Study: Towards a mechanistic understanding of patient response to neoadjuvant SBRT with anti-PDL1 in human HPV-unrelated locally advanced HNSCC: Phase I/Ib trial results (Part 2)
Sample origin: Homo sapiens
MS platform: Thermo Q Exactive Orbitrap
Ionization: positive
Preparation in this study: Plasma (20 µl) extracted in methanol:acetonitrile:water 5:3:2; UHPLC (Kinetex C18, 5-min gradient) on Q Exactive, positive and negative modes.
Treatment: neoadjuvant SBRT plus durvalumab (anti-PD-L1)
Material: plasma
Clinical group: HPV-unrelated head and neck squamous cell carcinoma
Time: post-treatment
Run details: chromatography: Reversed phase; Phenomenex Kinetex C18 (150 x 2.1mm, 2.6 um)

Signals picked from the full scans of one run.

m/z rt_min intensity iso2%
303.921 1.46 4.8e4 -
234.133 1.46 4.5e4 -
325.880 1.46 4.0e4 -
195.962 1.46 4.0e4 -
211.136 1.46 3.9e4 -
166.004 1.46 3.8e4 -
141.102 1.46 3.6e4 -
146.081 1.46 3.0e4 -
202.996 1.46 3.0e4 -
208.039 1.46 2.9e4 -
76.076 1.46 2.5e4 -
143.959 1.47 3.3e5 -
130.008 1.47 2.9e5 -
86.096 1.47 2.5e5 -
132.957 1.47 2.2e5 -
151.941 1.47 1.5e5 -
145.954 1.47 1.3e5 -
242.982 1.47 1.1e5 -
176.972 1.47 1.1e5 -
140.962 1.47 8.2e4 -
149.060 1.47 7.4e4 -
162.149 1.47 6.3e4 -
132.035 1.47 6.2e4 -
116.107 1.47 5.5e4 -
335.908 1.47 4.2e4 -
156.966 1.47 4.1e4 -
170.949 1.47 3.0e4 -
125.060 1.47 2.8e4 -
211.169 1.47 2.7e4 -
148.977 1.47 1.0e5 -
269.009 1.47 3.5e4 -
293.911 1.47 3.4e4 -
238.952 1.47 3.1e4 -
198.978 1.47 3.1e4 -
123.117 1.47 3.0e4 -
285.908 1.48 3.2e4 -
403.968 1.49 2.2e4 -
104.107 1.49 2.9e5 -
112.519 1.49 1.1e5 -
158.118 1.49 4.6e4 -
